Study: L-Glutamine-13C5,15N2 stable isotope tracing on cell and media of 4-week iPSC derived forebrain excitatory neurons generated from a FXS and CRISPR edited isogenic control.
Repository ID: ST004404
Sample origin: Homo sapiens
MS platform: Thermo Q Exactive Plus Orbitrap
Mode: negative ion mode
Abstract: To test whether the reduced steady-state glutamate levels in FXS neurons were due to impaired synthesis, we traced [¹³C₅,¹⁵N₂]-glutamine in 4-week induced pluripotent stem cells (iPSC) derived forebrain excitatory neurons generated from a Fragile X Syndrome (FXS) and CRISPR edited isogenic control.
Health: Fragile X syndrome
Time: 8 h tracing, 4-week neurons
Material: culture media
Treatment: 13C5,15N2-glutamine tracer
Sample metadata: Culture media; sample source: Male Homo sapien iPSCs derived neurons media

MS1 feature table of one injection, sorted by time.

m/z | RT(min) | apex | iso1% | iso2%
269.116 | 13.05 | 1.5e5 | - | -
246.100 | 13.05 | 1.5e5 | - | -
227.068 | 13.05 | 1.3e5 | - | -
251.105 | 13.05 | 1.1e5 | - | -
268.096 | 13.05 | 1.1e5 | - | -
170.072 | 13.05 | 9.9e4 | - | -
226.109 | 13.05 | 9.6e4 | - | -
174.954 | 13.08 | 1.1e5 | - | -
235.079 | 13.08 | 1.1e5 | - | -
154.946 | 13.10 | 4.7e5 | - | -
173.957 | 13.10 | 1.8e5 | - | -
232.925 | 13.10 | 1.8e5 | - | -
118.050 | 13.15 | 1.6e5 | - | -
195.905 | 13.17 | 1.3e5 | - | -
117.928 | 13.17 | 1.0e5 | - | -
116.927 | 13.20 | 8.4e5 | - | -
121.028 | 13.20 | 5.0e5 | - | -
170.996 | 13.20 | 1.7e5 | - | -
272.884 | 13.20 | 1.0e5 | - | -
253.084 | 13.36 | 1.3e5 | 5 | -
112.936 | 13.39 | 4.8e5 | - | -
143.035 | 13.46 | 1.6e5 | - | -
119.035 | 13.46 | 1.3e5 | - | -
125.023 | 13.46 | 1.0e5 | - | -
118.950 | 13.51 | 1.0e5 | - | -
158.943 | 13.56 | 1.6e5 | - | -
122.966 | 13.56 | 1.0e5 | - | -
176.941 | 13.61 | 1.3e5 | - | -
180.957 | 13.63 | 1.2e5 | - | -
117.020 | 13.66 | 3.3e5 | - | -
143.035 | 13.66 | 1.8e5 | - | -
212.075 | 13.68 | 1.2e5 | - | -
119.035 | 13.68 | 1.0e5 | - | -
103.039 | 13.73 | 1.2e5 | - | -
224.916 | 13.73 | 1.0e5 | - | -
220.084 | 13.75 | 1.4e5 | - | -
234.100 | 13.75 | 1.2e5 | - | -
117.020 | 13.87 | 8.4e5 | - | -
132.019 | 13.87 | 5.8e5 | - | -
96.055 | 13.87 | 5.4e5 | - | -
137.046 | 13.87 | 5.1e5 | - | -
79.029 | 13.87 | 3.7e5 | - | -
109.003 | 13.87 | 3.5e5 | - | -
94.040 | 13.87 | 2.8e5 | - | -
134.046 | 13.87 | 2.7e5 | - | -
221.104 | 13.87 | 2.4e5 | - | -
129.029 | 13.87 | 1.9e5 | - | -
112.003 | 13.87 | 1.9e5 | - | -
283.095 | 13.87 | 1.6e5 | - | -
143.045 | 13.87 | 1.6e5 | - | -
248.079 | 13.87 | 1.6e5 | - | -
123.066 | 13.87 | 1.6e5 | - | -
203.068 | 13.87 | 1.5e5 | - | -
162.041 | 13.87 | 1.4e5 | - | -
161.035 | 13.87 | 1.4e5 | - | -
110.071 | 13.87 | 1.4e5 | - | -
195.088 | 13.87 | 1.3e5 | - | -
260.079 | 13.87 | 1.3e5 | - | -
211.062 | 13.87 | 1.2e5 | - | -
123.044 | 13.87 | 1.2e5 | - | -
262.095 | 13.87 | 1.2e5 | - | -
188.065 | 13.87 | 1.2e5 | - | -
272.116 | 13.87 | 1.2e5 | - | -
145.040 | 13.87 | 1.1e5 | - | -
297.111 | 13.87 | 1.1e5 | - | -
270.111 | 13.87 | 1.1e5 | - | -
233.104 | 13.87 | 1.0e5 | - | -
250.095 | 13.87 | 9.8e4 | - | -
243.089 | 13.87 | 9.8e4 | - | -
169.061 | 13.87 | 9.7e4 | - | -
136.949 | 13.92 | 1.2e5 | - | -
212.075 | 13.92 | 1.1e5 | - | -
138.030 | 13.94 | 7.7e5 | - | -
96.008 | 13.94 | 6.4e5 | - | -
117.020 | 13.94 | 6.3e5 | - | -
134.071 | 13.94 | 5.4e5 | - | -
76.003 | 13.94 | 4.4e5 | - | -
98.035 | 13.94 | 4.4e5 | - | -
115.014 | 13.94 | 4.2e5 | - | -
104.024 | 13.94 | 3.9e5 | - | -
126.030 | 13.94 | 3.6e5 | - | -
97.003 | 13.94 | 3.5e5 | - | -
141.030 | 13.94 | 3.2e5 | - | -
84.019 | 13.94 | 3.1e5 | - | -
100.003 | 13.94 | 3.0e5 | - | -
168.041 | 13.94 | 2.7e5 | - | -
93.044 | 13.94 | 2.2e5 | - | -
72.992 | 13.94 | 1.9e5 | - | -
101.034 | 13.94 | 1.5e5 | - | -
142.061 | 13.94 | 1.4e5 | - | -
96.019 | 13.94 | 1.3e5 | - | -
175.025 | 13.94 | 1.2e5 | - | -
85.039 | 13.94 | 1.2e5 | - | -
138.019 | 13.94 | 1.1e5 | - | -
102.018 | 13.94 | 1.1e5 | - | -
93.027 | 13.94 | 1.1e5 | - | -
100.998 | 13.94 | 1.1e5 | - | -
76.987 | 13.97 | 5.4e5 | - | -
112.039 | 13.97 | 4.8e5 | - | -
73.016 | 13.97 | 2.2e5 | - | -
165.066 | 13.97 | 1.7e5 | - | -
170.996 | 13.97 | 1.4e5 | - | -
166.025 | 13.97 | 1.4e5 | - | -
198.042 | 13.97 | 1.1e5 | - | -
148.014 | 13.97 | 9.8e4 | - | -
134.046 | 13.99 | 2.6e5 | - | -
207.052 | 13.99 | 1.5e5 | - | -
221.154 | 13.99 | 1.2e5 | - | -
117.020 | 14.02 | 6.3e5 | - | -
204.052 | 14.02 | 1.6e5 | - | -
238.073 | 14.02 | 1.6e5 | - | -
195.067 | 14.02 | 1.5e5 | - | -
249.089 | 14.02 | 1.5e5 | - | -
195.052 | 14.02 | 1.4e5 | - | -
99.055 | 14.02 | 1.3e5 | - | -
106.036 | 14.02 | 1.2e5 | - | -
171.030 | 14.02 | 1.2e5 | - | -
214.109 | 14.02 | 1.2e5 | - | -
260.115 | 14.02 | 1.1e5 | - | -
136.039 | 14.02 | 1.1e5 | - | -
279.100 | 14.02 | 1.1e5 | - | -
196.072 | 14.02 | 1.1e5 | - | -
211.062 | 14.02 | 1.0e5 | - | -
147.019 | 14.02 | 9.9e4 | - | -
154.086 | 14.02 | 9.6e4 | - | -
146.024 | 14.11 | 1.2e5 | - | -
131.060 | 14.11 | 9.8e4 | - | -
74.992 | 14.16 | 2.2e5 | - | -
254.105 | 14.16 | 1.5e5 | - | -
85.039 | 14.16 | 1.3e5 | - | -
225.089 | 14.17 | 5.1e5 | - | -
280.095 | 14.17 | 1.2e5 | - | -
123.019 | 14.19 | 8.5e5 | - | -
152.046 | 14.19 | 8.3e5 | - | -
139.050 | 14.19 | 8.3e5 | - | -
146.071 | 14.19 | 8.1e5 | - | -
201.078 | 14.19 | 8.1e5 | - | -
190.073 | 14.19 | 8.1e5 | - | -
166.061 | 14.19 | 7.9e5 | - | -
138.066 | 14.19 | 7.9e5 | - | -
147.030 | 14.19 | 7.8e5 | - | -
173.082 | 14.19 | 7.6e5 | - | -
184.062 | 14.19 | 7.4e5 | - | -
178.061 | 14.19 | 7.2e5 | - | -
158.046 | 14.19 | 7.2e5 | - | -
120.019 | 14.19 | 7.2e5 | - | -
174.066 | 14.19 | 7.1e5 | - | -
135.055 | 14.19 | 7.1e5 | - | -
191.057 | 14.19 | 7.0e5 | - | -
188.057 | 14.19 | 6.9e5 | - | -
176.046 | 14.19 | 6.5e5 | - | -
210.078 | 14.19 | 6.4e5 | - | -
228.089 | 14.19 | 6.4e5 | 15 | -
135.030 | 14.19 | 6.3e5 | - | -
200.057 | 14.19 | 6.2e5 | - | -
108.055 | 14.19 | 6.1e5 | - | -
151.050 | 14.19 | 5.9e5 | - | -
205.073 | 14.19 | 5.8e5 | - | -
158.035 | 14.19 | 5.8e5 | - | -
89.013 | 14.19 | 5.7e5 | - | -
183.067 | 14.19 | 5.7e5 | - | -
179.057 | 14.19 | 5.6e5 | - | -
196.062 | 14.19 | 5.5e5 | - | -
159.030 | 14.19 | 5.4e5 | - | -
193.072 | 14.19 | 5.4e5 | - | -
212.094 | 14.19 | 5.3e5 | - | -
203.057 | 14.19 | 5.3e5 | - | -
156.056 | 14.19 | 5.3e5 | - | -
140.046 | 14.19 | 5.1e5 | - | -
185.083 | 14.19 | 5.1e5 | - | -
135.019 | 14.19 | 5.1e5 | - | -
199.062 | 14.19 | 5.0e5 | - | -
203.093 | 14.19 | 5.0e5 | - | -
160.062 | 14.19 | 5.0e5 | - | -
213.089 | 14.19 | 4.9e5 | - | -
204.089 | 14.19 | 4.9e5 | - | -
174.078 | 14.19 | 4.9e5 | - | -
161.082 | 14.19 | 4.7e5 | - | -
200.094 | 14.19 | 4.7e5 | - | -
165.077 | 14.19 | 4.6e5 | - | -
172.051 | 14.19 | 4.5e5 | - | -
169.051 | 14.19 | 4.4e5 | - | -
119.060 | 14.19 | 4.4e5 | - | -
217.073 | 14.19 | 4.4e5 | - | -
241.084 | 14.19 | 4.4e5 | 5 | 23
142.040 | 14.19 | 4.3e5 | - | -
149.035 | 14.19 | 4.3e5 | - | -
135.067 | 14.19 | 4.3e5 | - | -
162.078 | 14.19 | 4.2e5 | - | -
191.093 | 14.19 | 4.2e5 | - | -
211.073 | 14.19 | 4.1e5 | - | -
118.004 | 14.19 | 4.1e5 | - | -
176.057 | 14.19 | 4.0e5 | - | -
177.041 | 14.19 | 4.0e5 | - | -
199.073 | 14.19 | 3.9e5 | - | -
154.061 | 14.19 | 3.8e5 | - | -
158.071 | 14.19 | 3.8e5 | - | -
185.046 | 14.19 | 3.7e5 | - | -
189.041 | 14.19 | 3.6e5 | - | -
190.062 | 14.19 | 3.6e5 | - | -
